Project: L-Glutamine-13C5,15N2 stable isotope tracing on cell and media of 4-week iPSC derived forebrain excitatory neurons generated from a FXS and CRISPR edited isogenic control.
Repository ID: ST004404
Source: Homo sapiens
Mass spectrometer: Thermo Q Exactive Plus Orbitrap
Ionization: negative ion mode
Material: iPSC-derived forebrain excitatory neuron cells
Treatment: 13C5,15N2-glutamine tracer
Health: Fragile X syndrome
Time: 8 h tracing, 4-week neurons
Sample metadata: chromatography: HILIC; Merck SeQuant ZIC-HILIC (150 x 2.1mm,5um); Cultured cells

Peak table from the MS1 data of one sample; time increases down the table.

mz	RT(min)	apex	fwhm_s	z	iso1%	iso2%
659.131	7.99	7.0e4	7	-	-	-
346.056	7.99	1.2e5	10	-	-	-
365.091	7.99	7.3e4	21	-	-	-
181.084	8.01	3.9e5	13	-	-	-
112.039	8.01	3.2e5	45	-	-	-
152.010	8.01	3.2e5	6	-	-	-
110.024	8.01	2.7e5	31	-	-	-
91.777	8.01	2.6e5	25	-	-	-
191.056	8.01	2.3e5	31	-	-	-
123.008	8.01	1.8e5	34	-	-	-
365.052	8.01	1.7e5	7	-	-	-
96.016	8.01	1.4e5	14	-	-	-
427.072	8.01	1.3e5	21	-	-	-
326.122	8.01	1.1e5	10	-	-	-
328.046	8.01	3.9e5	4	-	-	-
159.029	8.03	4.8e5	31	-	-	-
215.010	8.03	2.1e5	23	-	-	-
234.076	8.03	1.8e5	5	-	-	-
97.045	8.03	1.7e5	8	-	-	-
103.027	8.03	1.3e5	8	-	-	-
238.128	8.03	1.0e5	21	-	-	-
236.077	8.03	9.0e4	7	-	-	-
234.063	8.03	8.3e4	6	-	-	-
563.129	8.03	5.9e4	4	-	-	-
385.116	8.04	3.8e5	23	-	-	-
349.117	8.04	1.7e5	4	-	-	-
367.157	8.04	1.4e5	6	-	-	-
542.168	8.06	4.0e5	12	1	15	-
148.071	8.06	3.8e5	17	-	-	-
489.189	8.06	3.7e5	8	-	-	-
325.126	8.06	2.4e5	8	-	-	-
108.011	8.06	1.3e5	6	-	-	-
664.251	8.06	9.9e4	7	-	-	-
366.884	8.06	9.1e4	4	-	-	-
470.114	8.06	7.2e4	3	-	-	-
309.109	8.06	6.4e4	6	-	-	-
374.092	8.06	2.8e5	10	1	22	-
444.087	8.06	2.5e5	20	-	-	-
392.103	8.06	2.4e5	10	-	-	-
553.163	8.06	7.6e4	10	-	-	-
288.076	8.06	6.3e4	4	-	-	-
331.140	8.08	4.2e5	8	-	-	-
384.104	8.08	4.0e5	11	-	-	-
149.068	8.08	4.0e5	13	-	-	-
146.064	8.08	3.8e5	13	-	-	-
105.063	8.08	2.6e5	14	-	-	-
410.114	8.08	2.3e5	11	-	-	-
117.074	8.08	2.1e5	93	-	-	-
270.066	8.08	1.9e5	6	-	-	-
221.154	8.08	1.5e5	4	-	-	-
457.182	8.08	1.2e5	10	-	-	-
411.198	8.08	1.0e5	8	-	-	-
330.142	8.08	9.5e4	3	-	-	-
128.047	8.08	9.2e4	10	-	-	-
339.032	8.08	7.7e4	6	-	-	-
269.212	8.08	8.6e4	6	-	-	-
115.075	8.10	4.6e5	146	-	-	-
81.044	8.10	4.3e5	16	-	-	-
153.078	8.10	4.0e5	14	-	-	-
163.061	8.10	3.6e5	6	-	-	-
147.067	8.10	2.4e5	10	-	-	-
127.050	8.10	2.3e5	16	-	-	-
134.055	8.10	2.1e5	13	-	-	-
77.027	8.10	2.0e5	6	-	-	-
97.039	8.10	1.8e5	6	-	-	-
165.019	8.10	1.7e5	20	-	-	-
90.031	8.10	1.5e5	11	-	-	-
114.035	8.10	1.0e5	10	-	-	-
314.112	8.10	7.5e4	7	-	-	-
314.115	8.10	7.3e4	4	-	-	-
244.119	8.10	6.2e4	3	-	-	-
564.279	8.11	1.4e5	11	-	-	-
599.248	8.11	8.0e4	13	-	-	-
571.150	8.11	6.4e4	10	-	-	-
147.055	8.13	4.8e5	16	-	-	-
343.109	8.13	3.5e5	17	-	-	-
541.172	8.13	1.2e5	11	-	-	-
320.124	8.13	1.1e5	20	-	-	-
385.105	8.13	7.7e4	11	-	-	-
501.179	8.13	4.3e5	11	-	-	-
453.141	8.13	2.0e5	11	-	-	-
504.183	8.13	6.3e4	10	-	-	-
176.059	8.15	2.3e5	20	-	-	-
141.018	8.15	2.1e5	4	-	-	-
326.138	8.15	1.8e5	16	-	-	-
518.171	8.15	1.8e5	12	-	-	-
103.047	8.15	1.8e5	16	-	-	-
148.059	8.15	1.6e5	14	-	-	-
475.192	8.15	1.4e5	8	-	-	-
149.062	8.15	1.4e5	14	-	-	-
103.998	8.15	1.3e5	18	-	-	-
321.115	8.15	9.3e4	10	-	-	-
504.165	8.15	8.8e4	11	-	-	-
366.878	8.15	7.2e4	3	-	-	-
570.154	8.15	6.5e4	7	-	-	-
322.112	8.16	4.3e5	10	1	5	-
514.153	8.16	8.4e4	12	-	-	-
363.062	8.16	7.6e4	14	-	-	-
515.151	8.16	5.5e4	13	-	-	-
152.093	8.17	4.2e5	6	-	-	-
150.072	8.17	2.3e5	16	-	-	-
363.161	8.17	2.1e5	18	-	-	-
105.050	8.17	1.6e5	14	-	-	-
671.242	8.17	1.0e5	17	-	-	-
269.212	8.17	1.0e5	7	-	-	-
227.108	8.17	8.8e4	11	-	-	-
248.079	8.17	7.8e4	4	-	-	-
228.205	8.17	7.3e4	6	-	-	-
635.272	8.18	1.4e5	11	-	-	-
367.087	8.18	9.0e4	6	-	-	-
124.039	8.20	3.5e5	123	-	-	-
326.131	8.20	2.9e5	17	-	-	-
655.265	8.20	2.5e5	15	-	-	-
384.054	8.20	1.5e5	10	-	-	-
132.032	8.20	9.7e4	10	-	-	-
126.019	8.20	8.3e4	14	-	-	-
322.083	8.20	6.6e4	10	-	-	-
482.201	8.20	6.9e4	15	-	-	-
152.085	8.22	4.9e5	8	-	-	-
441.151	8.22	2.2e5	13	-	-	-
103.034	8.22	2.2e5	18	-	-	-
323.080	8.22	2.0e5	13	-	-	-
186.051	8.22	1.7e5	13	-	-	-
369.121	8.22	1.2e5	13	-	-	-
274.074	8.22	1.2e5	10	-	-	-
191.019	8.22	1.1e5	10	-	-	-
176.071	8.22	9.1e4	9	-	-	-
379.069	8.22	8.1e4	7	-	-	-
501.196	8.22	7.8e4	17	-	-	-
253.217	8.22	7.3e4	43	-	-	-
243.018	8.22	6.6e4	7	-	-	-
166.050	8.22	6.3e4	7	-	-	-
529.159	8.23	4.0e5	11	1	22	-
381.085	8.23	2.4e5	11	1	21	-
80.964	8.24	4.5e5	46	-	-	-
131.090	8.24	3.7e5	84	-	-	-
342.113	8.24	2.0e5	13	-	-	-
361.115	8.24	1.1e5	11	-	-	-
109.041	8.24	8.4e4	16	-	-	-
239.105	8.24	6.1e4	4	-	-	-
677.260	8.25	1.9e5	16	-	-	-
493.188	8.25	1.7e5	10	-	-	-
528.163	8.25	1.0e5	11	-	-	-
616.214	8.25	6.5e4	13	-	-	-
693.233	8.25	5.5e4	16	-	-	-
118.040	8.27	4.2e5	17	-	-	-
361.008	8.27	3.9e5	11	-	-	-
360.011	8.27	9.4e4	13	-	-	-
77.968	8.27	8.9e4	53	-	-	-
562.218	8.27	8.6e4	11	-	-	-
128.071	8.27	7.9e4	150	-	-	-
466.124	8.27	6.5e4	10	-	-	-
196.072	8.27	6.4e4	13	-	-	-
162.055	8.27	6.4e4	55	-	-	-
669.252	8.27	6.3e4	11	-	-	-
75.020	8.27	6.2e4	9	-	-	-
579.209	8.27	6.7e4	13	1	21	-
133.051	8.29	5.0e5	21	-	-	-
136.050	8.29	4.9e5	4	-	-	-
92.024	8.29	4.8e5	6	-	-	-
131.045	8.29	4.8e5	14	-	-	-
148.051	8.29	4.7e5	11	-	-	-
122.035	8.29	4.2e5	11	-	-	-
134.035	8.29	4.1e5	7	-	-	-
157.051	8.29	3.7e5	10	-	-	-
95.024	8.29	3.0e5	21	-	-	-
107.024	8.29	2.9e5	4	-	-	-
159.067	8.29	2.7e5	10	-	-	-
110.035	8.29	2.7e5	9	-	-	-
138.066	8.29	2.5e5	6	-	-	-
186.078	8.29	2.4e5	10	-	-	-
175.062	8.29	2.4e5	16	-	-	-
189.077	8.29	2.3e5	6	-	-	-
90.008	8.29	2.2e5	21	-	-	-
162.066	8.29	2.1e5	11	-	-	-
125.035	8.29	2.1e5	6	-	-	-
114.019	8.29	2.0e5	11	-	-	-
111.055	8.29	2.0e5	23	-	-	-
113.034	8.29	2.0e5	13	-	-	-
97.039	8.29	1.9e5	13	-	-	-
202.073	8.29	1.9e5	13	-	-	-
144.056	8.29	1.8e5	10	-	-	-
111.019	8.29	1.7e5	9	-	-	-
139.050	8.29	1.4e5	10	-	-	-
173.046	8.29	1.3e5	10	-	-	-
190.072	8.29	1.3e5	10	-	-	-
152.054	8.29	1.3e5	6	-	-	-
108.056	8.29	1.3e5	21	-	-	-
134.071	8.29	1.2e5	11	-	-	-
184.062	8.29	1.2e5	11	-	-	-
96.055	8.29	1.1e5	10	-	-	-
210.078	8.29	1.0e5	10	-	-	-
140.071	8.29	1.0e5	55	-	-	-
151.050	8.29	9.5e4	11	-	-	-
165.077	8.29	8.7e4	10	-	-	-
243.100	8.29	7.4e4	6	-	-	-
225.089	8.29	7.0e4	3	-	-	-
395.164	8.29	6.7e4	15	-	-	-
137.071	8.29	6.6e4	7	-	-	-
242.104	8.29	6.2e4	4	-	-	-
223.073	8.29	6.0e4	6	-	-	-
228.089	8.29	5.8e4	7	-	-	-
404.105	8.32	2.9e5	61	1	21	-
188.056	8.32	2.3e5	10	-	-	-
156.066	8.32	1.3e5	104	-	-	-
237.050	8.32	1.2e5	13	-	-	-
496.179	8.34	4.3e5	14	1	19	5
103.002	8.34	3.0e5	19	-	-	-
123.901	8.34	8.6e4	64	-	-	-
327.124	8.34	7.5e4	6	-	-	-
473.163	8.34	7.2e4	9	1	14	-
524.180	8.34	6.7e4	7	-	-	-
377.086	8.34	1.9e5	59	1	17	-
306.108	8.34	8.6e4	7	-	-	-
121.051	8.36	3.9e5	11	-	-	-
120.056	8.36	3.7e5	16	-	-	-
171.067	8.36	3.4e5	10	-	-	-
105.045	8.36	3.3e5	17	-	-	-
187.062	8.36	1.7e5	13	-	-	-
173.082	8.36	1.4e5	10	-	-	-
119.024	8.36	1.2e5	13	-	-	-
246.076	8.36	1.2e5	9	-	-	-
115.058	8.36	1.1e5	157	-	-	-
228.089	8.36	8.3e4	4	-	-	-
225.089	8.36	6.9e4	4	-	-	-
192.052	8.36	6.7e4	9	-	-	-
234.076	8.36	6.2e4	10	-	-	-
255.100	8.36	6.0e4	4	-	-	-
241.084	8.36	5.8e4	4	-	-	-
239.105	8.36	5.5e4	4	-	-	-
349.117	8.37	2.1e5	9	-	-	-
136.051	8.39	2.9e5	7	-	-	-
122.975	8.39	1.2e5	39	-	-	-
280.050	8.39	8.8e4	24	-	-	-
298.115	8.39	6.8e4	11	-	-	-
190.028	8.39	6.4e4	13	-	-	-
371.099	8.39	6.2e4	7	-	-	-
404.016	8.39	5.5e4	11	-	-	-
214.047	8.41	1.4e5	12	-	-	-
192.066	8.41	7.7e4	45	-	-	-
334.126	8.44	1.2e5	22	-	-	-
162.959	8.44	5.8e4	9	-	-	-
302.038	8.44	8.7e4	14	1	7	-
181.071	8.46	1.7e5	130	-	-	-
331.114	8.46	1.3e5	26	-	-	-
242.052	8.46	8.8e4	27	-	-	-
170.081	8.46	7.0e4	149	-	-	-
154.067	8.46	5.7e4	12	-	-	-
104.030	8.48	9.1e4	4	-	-	-
154.055	8.48	6.0e4	16	-	-	-
208.098	8.48	5.6e4	16	-	-	-
301.079	8.49	9.8e4	7	-	-	-
72.008	8.51	2.6e5	7	-	-	-
144.014	8.51	1.1e5	7	-	-	-
141.018	8.51	8.8e4	9	-	-	-
186.038	8.51	6.7e4	14	-	-	-
292.085	8.53	2.1e5	10	-	-	-
286.115	8.53	1.0e5	13	-	-	-
104.037	8.53	8.7e4	13	-	-	-
242.070	8.53	6.5e4	10	-	-	-
328.105	8.53	5.7e4	9	-	-	-
140.985	8.53	5.6e4	36	-	-	-
152.001	8.53	5.5e4	26	-	-	-
247.130	8.54	8.9e4	10	-	-	-
108.041	8.56	2.3e5	10	-	-	-
105.031	8.56	1.8e5	13	-	-	-
253.042	8.56	1.7e5	10	-	-	-
106.068	8.56	1.2e5	12	-	-	-
279.000	8.56	8.1e4	13	1	29	-
75.027	8.56	8.0e4	13	-	-	-
104.027	8.56	6.4e4	12	-	-	-
104.039	8.56	6.2e4	13	-	-	-
104.000	8.56	5.8e4	12	-	-	-
75.020	8.56	5.5e4	14	-	-	-
182.012	8.56	5.5e4	10	-	-	-
146.045	8.58	4.5e5	12	-	-	-
72.008	8.58	3.3e5	9	-	-	-
104.038	8.58	1.6e5	12	-	-	-
297.022	8.58	1.2e5	10	-	-	-
217.063	8.58	6.2e4	9	-	-	-
358.085	8.58	6.2e4	9	-	-	-
154.068	8.58	6.1e4	10	-	-	-
104.068	8.58	5.9e4	9	-	-	-
279.998	8.58	5.6e4	14	-	-	-
150.058	8.58	5.6e4	9	-	-	-
78.966	8.58	5.5e4	133	-	-	-
164.001	8.58	5.5e4	13	-	-	-
285.987	8.58	1.0e5	12	-	-	-
75.007	8.60	4.0e5	13	-	-	-
143.034	8.60	2.8e5	206	-	-	-
170.996	8.60	2.5e5	171	-	-	-
267.012	8.60	2.4e5	10	1	11	19
144.027	8.60	1.8e5	16	-	-	-
144.014	8.60	1.3e5	13	-	-	-
355.978	8.60	8.2e4	13	1	9	-
189.012	8.60	7.6e4	16	-	-	-
275.024	8.60	6.5e4	13	-	-	-
300.094	8.60	6.2e4	9	-	-	-
156.029	8.60	6.0e4	10	-	-	-
159.992	8.60	5.5e4	12	-	-	-
130.050	8.63	4.1e5	13	-	-	-
175.037	8.63	1.3e5	9	-	-	-
178.053	8.63	1.0e5	9	-	-	-
282.083	8.63	8.0e4	14	-	-	-
253.029	8.63	8.0e4	12	-	-	-
96.984	8.63	7.2e4	66	-	-	-
150.055	8.63	5.4e4	42	-	-	-
91.029	8.65	2.3e5	19	-	-	-
166.009	8.65	7.3e4	19	-	-	-
179.051	8.65	6.8e4	7	-	-	-
115.003	8.65	5.8e4	22	-	-	-
145.051	8.68	1.7e5	10	-	-	-
236.078	8.68	1.2e5	12	-	-	-
177.040	8.68	9.6e4	43	-	-	-
130.040	8.68	9.4e4	9	-	-	-
126.904	8.68	6.7e4	145	-	-	-
162.066	8.68	6.5e4	7	-	-	-
184.007	8.68	6.4e4	20	-	-	-
239.040	8.68	6.0e4	24	-	-	-
147.029	8.70	4.0e5	14	-	-	-
78.958	8.70	6.2e4	22	-	-	-
160.061	8.72	1.5e5	12	-	-	-
366.109	8.72	1.2e5	4	-	-	-
132.867	8.72	1.2e5	6	-	-	-
328.045	8.72	1.0e5	4	-	-	-
417.155	8.72	1.0e5	4	-	-	-
216.036	8.72	8.3e4	48	-	-	-
469.205	8.75	1.6e5	11	-	-	-
131.081	8.75	1.2e5	13	-	-	-
91.049	8.75	1.0e5	10	-	-	-
174.088	8.75	7.3e4	12	-	-	-
194.012	8.77	6.7e4	10	-	-	-
247.130	8.85	8.1e4	12	-	-	-
373.129	8.87	8.1e4	12	1	23	-
141.018	8.87	6.0e4	4	-	-	-
363.091	8.87	5.9e4	17	-	-	-
176.043	8.89	2.2e5	49	-	-	-
145.051	8.89	1.8e5	6	-	-	-
90.970	8.89	1.6e5	40	-	-	-
186.078	8.89	7.0e4	10	-	-	-
144.056	8.89	6.0e4	6	-	-	-
162.066	8.89	5.6e4	12	-	-	-
80.964	8.92	3.6e5	10	-	-	-
243.049	8.92	8.1e4	25	-	-	-
175.024	8.94	7.3e4	12	-	-	-
379.083	8.95	6.5e4	26	-	-	-
281.116	8.97	9.9e4	10	1	4	-
287.130	8.97	6.7e4	10	-	-	-
113.023	8.99	5.0e5	6	-	-	-
75.007	8.99	3.4e5	6	-	-	-
208.028	8.99	6.7e4	16	-	-	-
194.939	8.99	6.6e4	36	-	-	-
278.034	9.02	1.6e5	12	-	-	-
296.038	9.04	8.9e4	18	-	-	-
115.039	9.09	2.7e5	48	-	-	-
212.000	9.09	1.3e5	19	-	-	-
221.066	9.09	8.1e4	26	-	-	-
232.925	9.11	2.9e5	123	-	-	-
74.992	9.11	1.9e5	48	-	-	-
185.111	9.14	6.1e4	148	-	-	-
292.892	9.14	5.7e4	37	-	-	-
233.982	9.14	5.6e4	15	-	-	-
168.009	9.16	6.5e4	16	-	-	-
143.045	9.16	6.0e4	16	-	-	-
208.934	9.18	1.1e5	55	-	-	-
113.043	9.18	1.1e5	23	-	-	-
328.028	9.18	6.3e4	10	-	-	-
363.984	9.18	6.2e4	23	1	6	-
202.945	9.18	5.6e4	22	-	-	-
75.007	9.23	4.2e5	236	-	-	-
145.013	9.23	1.7e5	12	-	-	-
120.011	9.26	3.7e5	10	-	-	-
300.991	9.26	1.5e5	12	-	-	-
150.030	9.26	1.2e5	13	-	-	-
151.984	9.26	1.1e5	12	-	-	-
138.030	9.26	6.5e4	12	-	-	-
318.989	9.26	5.9e4	8	-	-	-
160.024	9.28	7.3e4	15	-	-	-
247.031	9.31	1.4e5	12	-	-	-
366.963	9.31	6.0e4	15	-	-	-
278.997	9.31	5.7e4	11	-	-	-
91.029	9.33	4.5e5	9	-	-	-
149.046	9.33	1.4e5	12	-	-	-
146.035	9.33	9.0e4	10	-	-	-
152.046	9.33	8.2e4	13	-	-	-
119.060	9.33	6.4e4	6	-	-	-
91.029	9.38	4.0e5	12	-	-	-
401.070	9.38	2.1e5	12	1	16	-
187.108	9.38	1.7e5	15	-	-	-
166.061	9.38	5.9e4	17	-	-	-
235.953	9.38	5.8e4	15	-	-	-
329.133	9.40	2.1e5	10	1	10	-
114.018	9.40	9.3e4	22	-	-	-
209.090	9.40	7.2e4	10	-	-	-
140.011	9.40	6.6e4	15	-	-	-
260.035	9.43	6.0e4	10	-	-	-
128.034	9.47	3.5e5	46	-	-	-
105.018	9.47	1.6e5	29	-	-	-
175.024	9.47	7.8e4	20	-	-	-
93.033	9.50	4.4e5	25	-	-	-
